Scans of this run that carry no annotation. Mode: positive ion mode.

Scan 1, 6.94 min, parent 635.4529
BEGIN PEAKS
149.1312|6
150.1016|6
169.0724|6
175.1143|9
178.1184|6
184.0750|8
305.2195|6
317.1975|8
319.2233|7
335.2486|8
337.2007|100
337.2622|7
338.2005|15
339.1935|14
343.2170|16
349.0883|7
355.2125|73
356.2129|16
357.2193|8
591.2153|7
633.3821|8
633.4346|9
END PEAKS

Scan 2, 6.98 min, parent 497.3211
BEGIN PEAKS
95.0901|3
97.1075|3
104.1104|10
119.0916|3
121.1073|2
124.0249|3
125.0026|5
128.1212|3
131.0530|3
177.1263|2
184.0756|24
185.0783|6
191.1409|3
251.1225|3
259.1198|3
271.1173|2
281.1410|4
321.8175|3
335.1906|3
472.2891|3
495.3018|4
497.3224|100
END PEAKS

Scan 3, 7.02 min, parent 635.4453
BEGIN PEAKS
205.1430|3
230.2150|3
261.1030|8
317.2330|3
319.1881|3
337.2060|35
338.2169|4
339.1848|9
343.2265|6
344.2590|3
355.2130|100
356.2180|14
373.2258|8
633.3811|4
END PEAKS

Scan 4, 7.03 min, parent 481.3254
BEGIN PEAKS
98.9880|7
135.1184|4
137.0924|5
145.1060|4
149.0964|5
155.0127|8
159.1204|7
161.1312|5
184.0721|9
189.0959|5
217.1196|6
227.1757|10
239.1111|4
306.2810|7
317.2462|10
318.2445|6
335.1962|7
341.3007|6
343.2298|5
355.0520|5
355.2156|5
481.3275|100
END PEAKS

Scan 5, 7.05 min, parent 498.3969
BEGIN PEAKS
89.0663|50
104.1103|13
125.0023|12
127.0117|9
133.0881|11
143.0851|10
152.0029|9
155.0121|23
177.1164|24
184.0749|100
195.0076|14
209.0773|10
237.1109|12
251.9953|12
253.1910|12
355.2504|10
368.1962|10
371.2457|11
479.3092|10
481.3718|10
495.3096|12
496.2934|10
END PEAKS

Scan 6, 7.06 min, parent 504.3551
BEGIN PEAKS
86.1019|11
98.9870|9
149.0950|12
155.0996|13
166.0596|11
176.1168|10
181.0277|12
184.0722|74
226.0915|13
251.0260|10
259.1237|12
265.1957|9
266.0319|11
279.1470|10
319.2265|10
335.1929|10
360.1592|10
412.0759|12
424.8487|12
468.2797|12
501.3368|12
504.3598|100
END PEAKS

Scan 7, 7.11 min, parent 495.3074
BEGIN PEAKS
77.0439|6
95.0923|11
98.9882|32
104.1116|9
107.0877|6
110.1090|6
111.1182|6
155.0107|100
173.0041|6
174.0258|6
184.0733|73
185.0811|7
201.0473|7
220.0943|7
258.1104|7
267.0836|6
274.2310|6
303.1348|6
327.1885|7
427.3161|6
493.3099|9
495.3066|17
END PEAKS

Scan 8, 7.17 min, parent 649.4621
BEGIN PEAKS
91.0570|4
133.1007|4
194.0577|4
195.0415|4
248.0946|4
279.1624|5
285.1694|5
322.1984|4
324.0575|4
335.2159|17
337.2343|8
337.2821|4
353.2612|5
368.2021|5
368.3007|4
447.2568|4
485.2445|4
540.0114|5
604.8251|4
647.3918|4
647.4410|5
649.4656|100
END PEAKS

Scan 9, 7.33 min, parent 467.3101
BEGIN PEAKS
95.0840|2
97.1070|3
98.9884|4
109.1071|3
117.0048|2
126.0665|3
145.1016|2
155.0132|3
161.1272|2
169.0863|2
172.0493|3
173.0661|2
183.1422|2
194.1336|2
205.0689|2
226.1658|2
244.0028|2
294.3101|3
317.2439|46
318.2438|7
353.1960|3
467.3094|100
END PEAKS

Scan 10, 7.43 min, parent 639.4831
BEGIN PEAKS
319.2216|4
321.2102|5
323.2561|3
339.2185|46
340.2234|7
341.2014|3
346.2719|9
357.2292|100
358.2334|23
359.2219|3
375.2400|61
376.2419|7
639.4824|10
END PEAKS

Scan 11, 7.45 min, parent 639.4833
BEGIN PEAKS
115.0789|7
207.1423|6
221.1470|5
319.2168|8
321.2049|7
335.1064|7
337.1983|9
339.2181|97
340.2223|16
341.2194|12
345.2253|10
346.2658|16
355.2136|11
355.2500|6
357.2295|100
358.2278|19
359.2389|8
375.2407|54
376.2459|6
377.2287|6
543.2418|7
639.4760|17
END PEAKS

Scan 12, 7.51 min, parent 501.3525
BEGIN PEAKS
95.0926|6
155.0124|6
177.0558|6
179.1523|5
180.0791|6
189.1591|6
190.0079|5
191.0953|5
203.1970|7
317.2056|5
337.2706|14
338.2788|6
352.2037|5
356.2112|5
357.2295|5
422.2651|6
457.3249|5
467.3091|7
483.3797|5
498.3413|7
499.3245|9
501.3532|100
END PEAKS

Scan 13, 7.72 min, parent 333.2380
BEGIN PEAKS
91.0594|100
93.0664|5
96.0659|4
135.1197|5
143.9872|4
201.0540|5
203.0620|4
211.9143|4
220.8820|4
234.9431|4
240.2700|38
241.2691|4
242.2684|5
307.8679|5
309.1721|4
END PEAKS

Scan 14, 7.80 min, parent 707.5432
BEGIN PEAKS
95.0921|14
103.0812|13
133.0873|11
137.1345|8
142.0350|7
177.1107|7
177.1655|7
215.1835|9
227.1367|8
229.1545|9
261.2183|16
262.2255|7
278.0807|7
279.2343|100
280.2273|10
297.2390|42
298.2499|12
315.2560|9
339.2639|8
355.2654|13
357.2783|28
532.7592|7
END PEAKS

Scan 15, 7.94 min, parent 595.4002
BEGIN PEAKS
135.1186|4
151.0782|5
317.1761|100
318.1801|23
319.1936|5
335.1877|97
336.1940|28
END PEAKS

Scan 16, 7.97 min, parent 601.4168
BEGIN PEAKS
95.0906|6
123.0519|5
125.0967|5
129.0945|4
133.0676|6
143.1057|4
147.9975|8
151.0772|5
151.1320|4
177.0943|5
181.0804|4
205.0817|4
207.1365|5
214.1179|5
269.1448|5
317.1733|5
323.1947|100
324.1971|21
339.1314|6
339.2061|5
368.0192|5
487.2915|4
END PEAKS

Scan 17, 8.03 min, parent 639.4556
BEGIN PEAKS
95.0929|6
104.0846|5
133.0870|14
173.1163|6
190.9044|6
209.1312|6
295.1681|6
309.2572|6
323.1947|5
326.1674|6
331.2227|100
332.2232|13
333.2703|5
337.2156|6
355.1622|6
382.8205|5
395.2439|6
439.3407|6
442.7098|6
486.2602|6
542.2496|6
599.1154|5
END PEAKS

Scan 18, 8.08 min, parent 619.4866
BEGIN PEAKS
129.0936|15
137.1305|15
204.9726|15
227.0623|15
248.9077|15
261.2174|20
307.2251|100
309.1683|23
311.1104|15
311.1468|47
311.2164|22
322.2112|15
331.2185|15
332.2159|21
336.2693|18
395.2516|20
411.9704|16
447.2213|15
506.7913|15
539.9533|15
571.2147|15
573.2390|15
END PEAKS

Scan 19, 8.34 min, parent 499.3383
BEGIN PEAKS
93.0746|8
148.0453|6
181.0831|17
188.0764|6
193.0916|6
197.0811|10
207.0977|5
221.1136|7
238.1493|6
296.0959|6
307.2626|6
337.1758|5
337.2051|6
481.3267|8
497.2827|7
499.3390|100
END PEAKS

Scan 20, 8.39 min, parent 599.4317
BEGIN PEAKS
319.1942|20
337.2030|100
338.2086|24
355.2148|11
END PEAKS

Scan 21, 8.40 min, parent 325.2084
BEGIN PEAKS
91.0576|9
97.0689|8
124.0920|7
125.0905|5
129.0740|6
130.0796|5
136.1199|5
184.2023|22
185.1299|6
186.2214|100
187.2235|19
251.1415|5
END PEAKS

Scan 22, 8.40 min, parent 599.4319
BEGIN PEAKS
111.0809|3
141.0950|3
207.0680|3
233.0599|3
237.1479|4
319.1914|14
320.2016|5
321.0888|7
325.2036|4
337.2033|100
338.2085|11
339.2154|4
355.2139|16
END PEAKS

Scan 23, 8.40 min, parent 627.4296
BEGIN PEAKS
99.0878|6
169.0897|6
171.1183|5
209.1067|7
224.1546|5
236.1304|7
237.1090|5
253.1480|6
295.1491|5
319.1160|5
320.1508|4
321.2250|7
325.2101|100
326.2152|19
327.2278|7
335.9850|5
337.1679|4
337.2048|10
339.2321|4
350.2096|6
391.3411|5
488.3415|5
END PEAKS

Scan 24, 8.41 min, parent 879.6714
BEGIN PEAKS
89.0648|3
99.0858|3
116.0840|3
131.1086|3
133.0866|17
147.1030|14
159.1383|4
175.1456|5
177.1114|7
191.1285|11
244.1616|3
247.1312|3
319.1967|12
320.1954|3
337.2020|100
338.2111|17
339.2068|6
355.2078|11
360.2202|6
361.2192|4
876.5167|3
END PEAKS

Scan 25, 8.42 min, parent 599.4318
BEGIN PEAKS
107.0935|7
111.0834|6
125.0924|8
149.1319|7
206.1478|7
211.0909|6
217.1684|7
223.0890|9
251.1281|8
257.0755|8
283.1129|11
285.1040|6
300.8865|6
319.1948|21
320.1928|7
326.2161|9
337.1536|6
337.2014|100
338.2075|32
355.2134|17
356.2220|7
428.2780|8
END PEAKS

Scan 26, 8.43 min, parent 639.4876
BEGIN PEAKS
87.0510|6
107.0891|6
110.0752|5
120.0831|5
127.0202|5
137.0609|5
195.0996|5
205.1435|11
269.1433|6
318.1483|5
323.1485|11
325.1661|14
325.2085|100
326.2157|19
327.2090|9
337.2722|10
338.2664|5
380.2471|5
520.3607|5
538.4093|5
542.2519|5
560.2500|5
END PEAKS

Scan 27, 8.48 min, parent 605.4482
BEGIN PEAKS
101.0687|7
110.1106|6
142.0796|8
144.0824|6
165.0454|6
165.1285|7
183.1090|9
193.1736|6
201.1572|6
236.0894|5
267.1193|13
281.8620|6
291.1826|10
294.2175|6
295.1470|9
306.2491|7
325.2106|100
326.2108|23
383.1689|7
386.2010|6
451.3165|6
521.1930|6
END PEAKS

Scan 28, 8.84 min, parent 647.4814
BEGIN PEAKS
89.0599|7
103.0770|7
127.0773|5
133.0887|7
145.1246|10
163.1287|5
217.1873|5
236.1371|5
333.2420|16
337.2330|100
338.2358|15
340.2181|9
354.2332|9
358.2417|5
367.2481|17
521.3183|6
577.3741|5
578.8829|5
644.4557|5
645.4222|6
645.4750|14
647.4863|19
END PEAKS

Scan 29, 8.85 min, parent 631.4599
BEGIN PEAKS
99.0854|5
121.1072|5
177.1151|13
180.1075|11
181.0809|7
189.1304|6
193.0823|10
213.1033|7
223.0993|6
235.1543|5
251.1273|9
255.1122|5
327.2256|100
328.2265|37
369.2068|5
397.3429|5
428.0769|6
450.8062|5
505.3206|5
629.4482|10
END PEAKS

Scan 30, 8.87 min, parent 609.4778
BEGIN PEAKS
123.0796|3
133.0889|3
151.1187|3
193.0857|4
203.1125|4
221.1209|5
279.2303|5
319.2195|4
325.2119|11
326.2119|4
327.2265|100
328.2306|21
368.2530|4
477.2325|3
547.4227|4
551.2739|3
END PEAKS

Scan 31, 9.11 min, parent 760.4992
BEGIN PEAKS
101.0644|27
103.0802|35
115.1135|17
129.0931|29
133.0882|100
145.1256|27
147.1046|50
177.1126|38
179.1167|23
187.1129|20
189.1497|23
191.1315|41
205.1440|28
213.1104|17
215.1405|16
235.1565|22
249.1769|15
301.1611|14
317.2076|14
329.1917|14
461.2668|18
549.3249|16
END PEAKS

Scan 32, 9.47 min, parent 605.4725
BEGIN PEAKS
95.0906|7
135.0048|6
164.0756|7
197.1117|5
200.9522|9
205.0882|6
226.9428|5
237.1066|8
263.1884|6
297.2348|6
307.2218|39
308.2317|7
309.1125|7
310.1210|5
320.0424|6
321.1235|6
321.2373|21
351.2025|5
352.8415|7
369.2007|7
603.4265|6
605.4760|100
END PEAKS

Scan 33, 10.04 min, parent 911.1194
BEGIN PEAKS
89.0648|5
103.0791|5
115.0778|6
117.0942|5
133.0905|6
147.1034|6
157.1267|4
175.1304|6
177.1136|4
191.1286|9
193.1331|5
215.1385|4
219.1601|5
892.5766|4
900.7347|4
907.5947|4
907.9297|6
908.1434|15
908.6421|26
909.1537|13
909.4489|4
911.1216|100
END PEAKS

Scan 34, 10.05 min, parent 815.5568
BEGIN PEAKS
103.0788|13
117.0942|20
133.0898|36
175.1333|30
177.1121|19
179.1173|18
186.1231|23
191.1269|19
193.1340|19
208.1338|20
215.1448|33
235.1549|14
243.1572|17
244.1572|27
252.1675|13
273.1822|20
331.2230|16
389.2521|14
445.2717|17
447.2896|17
503.3157|16
815.5551|100
END PEAKS

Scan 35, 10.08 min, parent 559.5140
BEGIN PEAKS
90.9825|6
148.9873|5
159.9675|6
181.0803|4
216.9208|11
240.9206|15
265.1395|4
278.1464|5
308.9013|6
309.9031|5
312.8796|7
359.3337|5
360.8606|5
375.2827|4
380.8776|4
390.8407|5
422.8509|5
557.2790|4
557.4357|5
559.5150|100
END PEAKS

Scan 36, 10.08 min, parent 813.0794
BEGIN PEAKS
115.0770|50
147.1054|100
161.1161|40
175.1332|58
177.1130|83
186.1254|74
191.1275|52
193.1423|36
205.1447|66
213.1088|40
215.1451|74
219.1563|43
235.1459|48
244.1669|82
249.1672|35
273.1871|85
302.2074|42
313.1979|52
371.2418|33
475.2897|38
505.3298|50
813.0891|36
END PEAKS

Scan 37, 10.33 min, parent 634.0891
BEGIN PEAKS
158.9657|7
163.1182|5
175.1132|6
175.1389|5
213.1144|5
216.9021|6
226.9523|100
231.1383|6
244.1645|6
251.1310|6
271.1006|5
294.9375|14
307.1651|6
360.0029|7
362.9234|45
380.2531|7
430.9135|27
448.8154|6
497.3215|6
534.7858|6
631.5069|6
632.5117|16
END PEAKS

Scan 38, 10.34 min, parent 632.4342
BEGIN PEAKS
115.0815|11
117.0906|11
158.9643|7
175.1334|7
195.0983|7
197.1139|10
201.1409|7
216.9232|8
226.9502|100
229.1448|7
260.9487|10
270.9800|7
326.2119|8
362.9247|36
373.3612|8
430.9113|9
519.1893|8
531.4046|7
545.3752|7
556.3763|6
593.3881|6
630.4717|11
END PEAKS

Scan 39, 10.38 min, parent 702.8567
BEGIN PEAKS
117.0966|6
133.0893|9
158.9633|20
160.1403|7
169.1267|6
195.1156|6
199.0899|8
226.9523|100
227.9575|10
233.1784|14
255.1560|6
263.1624|8
313.1994|10
362.9219|34
389.2505|9
430.9081|10
438.2827|7
443.3102|6
445.2788|7
447.2881|12
496.3194|7
679.4531|6
END PEAKS

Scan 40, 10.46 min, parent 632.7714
BEGIN PEAKS
117.0932|5
123.0414|4
157.1205|7
158.9659|14
167.1084|4
181.0830|6
197.1170|3
226.9514|100
227.9543|7
234.8951|3
238.8236|4
275.1992|4
282.1849|5
294.8612|3
294.9387|10
296.9902|4
362.9292|8
427.2568|3
430.9043|6
445.2732|4
447.2755|4
459.3022|3
END PEAKS

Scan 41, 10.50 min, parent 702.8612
BEGIN PEAKS
117.0941|10
133.0860|7
158.9657|24
162.0505|7
175.1362|10
176.1368|7
177.1125|5
213.1163|5
226.9517|100
227.9557|6
255.1534|7
270.9732|5
351.2197|7
362.9213|8
409.2680|6
430.9080|7
447.3119|6
448.2982|6
505.3315|7
525.3534|6
563.3953|5
679.4572|7
END PEAKS

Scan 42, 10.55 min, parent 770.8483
BEGIN PEAKS
117.0935|13
133.0849|6
134.9933|6
158.0887|5
158.9610|7
159.1384|10
179.1202|10
188.1105|5
191.1267|8
226.9509|100
235.1517|7
237.1666|6
288.2038|6
305.1339|8
311.1509|8
342.2067|5
362.9259|21
392.1226|5
396.2288|5
429.3341|13
430.9092|5
701.4340|5
END PEAKS

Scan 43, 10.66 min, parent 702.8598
BEGIN PEAKS
90.9800|5
158.9684|13
159.1409|7
175.1338|11
177.1107|7
213.1116|6
226.9523|100
227.9551|8
233.1746|10
294.9374|10
362.9192|18
389.2558|7
430.9118|16
438.2888|6
447.2914|10
496.3294|7
505.3360|10
506.3496|6
563.3692|7
621.4155|10
622.4160|9
679.4624|14
END PEAKS

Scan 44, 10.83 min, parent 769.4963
BEGIN PEAKS
90.9799|6
97.0633|6
158.9654|12
174.9577|7
182.0934|6
191.1232|7
199.1006|8
223.1306|6
226.9509|100
227.9571|6
233.1751|7
242.9459|8
251.1176|6
254.1591|7
294.9334|14
296.9961|7
347.2123|6
361.2159|6
362.9256|43
363.9351|7
430.9055|22
445.1435|6
END PEAKS

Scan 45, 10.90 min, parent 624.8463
BEGIN PEAKS
90.9853|18
113.0660|18
135.0046|23
200.9493|25
216.9169|23
216.9370|25
226.9503|98
235.1334|28
249.1028|19
261.1476|19
291.2149|22
296.0051|18
301.0615|31
324.1431|21
332.2374|21
333.2428|25
335.2245|18
352.8854|28
398.8838|23
540.0062|18
621.4112|23
622.0289|100
END PEAKS

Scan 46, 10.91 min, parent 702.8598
BEGIN PEAKS
115.0803|7
157.1274|6
158.9579|7
175.1372|6
226.9518|100
233.1725|11
239.1467|4
263.2048|4
294.9400|10
310.2020|5
331.2144|6
342.2260|4
362.9270|22
371.2433|4
430.9083|7
447.2835|4
448.2930|4
487.3361|7
505.3278|6
563.3755|5
679.4547|5
680.4601|6
END PEAKS

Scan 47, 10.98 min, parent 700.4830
BEGIN PEAKS
115.0812|9
157.1234|12
175.1372|16
177.1144|18
186.1230|8
197.1139|13
200.0886|7
200.9518|8
226.9533|84
230.1520|13
233.1757|20
268.1837|10
294.9438|49
362.9261|100
363.9352|10
389.2615|8
425.2014|7
430.9140|74
437.2346|8
438.2888|8
566.8947|12
593.3804|7
END PEAKS

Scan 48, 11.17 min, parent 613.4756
BEGIN PEAKS
117.0224|5
123.0460|8
135.0047|23
143.0414|4
155.1028|5
158.9627|10
161.0227|4
223.1000|5
255.1228|4
255.2273|6
265.1439|4
270.9823|5
283.2608|8
295.1363|4
311.1580|4
369.1904|5
409.1731|4
410.9358|4
419.1891|4
547.2474|4
610.6618|5
613.4802|100
END PEAKS

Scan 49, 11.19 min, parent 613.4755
BEGIN PEAKS
131.0836|1
135.0041|6
145.1224|1
158.9654|5
195.0593|1
195.1032|2
200.9545|1
226.0794|2
226.9530|2
253.1200|1
270.9701|3
283.2608|4
294.1669|1
295.1508|2
303.0857|2
309.1670|1
311.2938|2
324.2027|1
327.1351|1
343.2241|2
409.1422|1
613.4809|100
END PEAKS

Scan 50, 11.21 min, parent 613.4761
BEGIN PEAKS
123.0464|1
133.0924|1
135.0038|3
137.0609|1
139.0722|1
153.0593|1
158.9654|2
193.0844|1
197.0813|1
203.0008|1
205.0532|1
219.0930|1
222.1262|1
226.9594|1
237.0956|2
270.9818|2
283.2625|3
300.8832|1
322.2332|1
341.1493|1
343.2318|1
613.4799|100
END PEAKS

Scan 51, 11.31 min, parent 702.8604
BEGIN PEAKS
90.9833|6
133.0847|6
135.0083|5
137.0588|5
158.9662|17
223.0914|4
226.9528|100
227.9625|7
270.9734|4
294.9382|9
298.0229|4
362.9283|9
392.8803|4
430.9003|6
496.2389|4
500.8267|4
563.3704|4
567.2732|5
569.3848|4
571.8581|4
645.3682|19
646.3682|13
END PEAKS

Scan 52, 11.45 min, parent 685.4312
BEGIN PEAKS
138.0714|7
138.9272|5
156.1758|5
158.9658|7
173.0199|5
177.0724|5
177.1130|6
183.0635|6
193.0326|7
199.0309|6
226.9580|8
233.1730|5
241.0016|5
241.1077|6
279.1176|7
284.9933|6
291.1566|6
295.1537|10
323.1437|8
369.1815|5
420.8595|6
685.4275|100
END PEAKS

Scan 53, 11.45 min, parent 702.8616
BEGIN PEAKS
89.0659|14
135.0082|6
175.0894|6
175.1332|13
181.0836|7
211.0927|6
221.0376|6
222.1290|6
226.9485|100
227.9532|10
232.8864|7
269.1316|7
270.9757|6
293.0947|6
294.9378|23
305.8689|7
335.2218|7
340.0054|7
362.9226|45
430.9065|53
459.1625|7
699.5756|6
END PEAKS

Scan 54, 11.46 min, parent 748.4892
BEGIN PEAKS
89.0672|7
129.0933|12
145.1247|6
147.1042|7
159.1388|5
200.9505|7
216.1385|6
226.9546|20
237.1022|5
250.1234|6
270.9306|5
270.9773|23
362.9329|7
367.1581|5
406.9386|7
420.8865|5
505.3329|7
565.3467|5
709.3724|100
710.3748|41
711.3787|30
725.4799|6
END PEAKS

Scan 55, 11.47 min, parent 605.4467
BEGIN PEAKS
109.1040|5
132.9877|4
135.0096|5
200.9522|12
211.0852|5
249.1075|4
265.1749|4
280.9037|5
285.1733|5
291.1587|5
295.0073|6
314.2100|5
325.2080|10
331.1814|6
333.1689|5
337.1479|5
345.2326|5
352.9261|4
389.2435|9
516.4601|4
563.2867|4
605.4451|100
END PEAKS

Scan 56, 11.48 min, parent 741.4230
BEGIN PEAKS
117.0931|8
123.0385|8
133.0856|5
158.9655|15
176.0654|5
193.1148|5
200.9703|5
213.1127|5
226.9524|9
249.1132|5
254.1067|5
275.0955|5
313.1603|5
399.0869|5
437.2711|5
445.2720|7
468.2326|5
605.4479|100
606.4537|36
607.4591|17
681.4323|5
739.5440|5
END PEAKS

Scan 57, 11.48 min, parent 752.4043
BEGIN PEAKS
99.0847|6
177.1103|9
191.1219|6
195.1054|6
213.1098|12
226.9539|12
310.7133|6
341.2234|5
343.2170|6
345.1416|5
349.1914|6
365.1501|9
463.3461|6
487.3173|5
687.3956|5
709.3718|100
710.3636|36
711.2942|9
711.3794|55
712.3726|24
713.3907|7
714.3851|7
END PEAKS

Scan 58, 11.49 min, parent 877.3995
BEGIN PEAKS
123.1223|6
131.1042|7
158.9580|11
223.1451|6
226.9490|29
233.1852|14
245.1559|6
255.0489|7
257.1233|6
270.9762|9
315.1851|8
391.8580|6
420.8839|6
605.3865|10
605.4466|100
606.4560|25
607.4602|7
675.2862|6
721.3782|6
741.4281|10
742.4445|8
875.6658|6
END PEAKS

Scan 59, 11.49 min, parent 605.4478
BEGIN PEAKS
137.0616|6
137.0976|4
151.0792|4
151.1457|5
193.0822|4
195.0662|6
200.9519|12
226.9520|8
303.1414|4
306.2779|5
314.2165|7
317.2388|5
325.2052|5
332.8000|5
510.9361|4
605.4452|100
END PEAKS

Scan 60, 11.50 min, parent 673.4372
BEGIN PEAKS
135.0052|13
139.0673|6
177.0861|6
177.1067|6
200.9074|6
200.9513|9
213.1119|6
226.9509|7
237.1105|7
240.9226|6
253.1091|6
285.2321|6
325.2155|8
329.1495|7
366.2245|6
399.0179|9
471.2568|6
577.1575|6
605.4406|100
606.4427|37
607.4547|8
608.4768|7
END PEAKS

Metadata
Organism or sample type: Mus musculus
Acquired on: maXis 4G
Preparation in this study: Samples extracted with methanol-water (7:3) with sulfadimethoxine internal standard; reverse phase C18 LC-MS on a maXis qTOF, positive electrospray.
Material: feces
Treatment: phenylalanocholic, leucocholic and tyrosocholic acid gavage
Time: time point 3
Extract: methanol-water (7:3)
Title: Bile acids gavage experiment
Tags: bile acids, mice
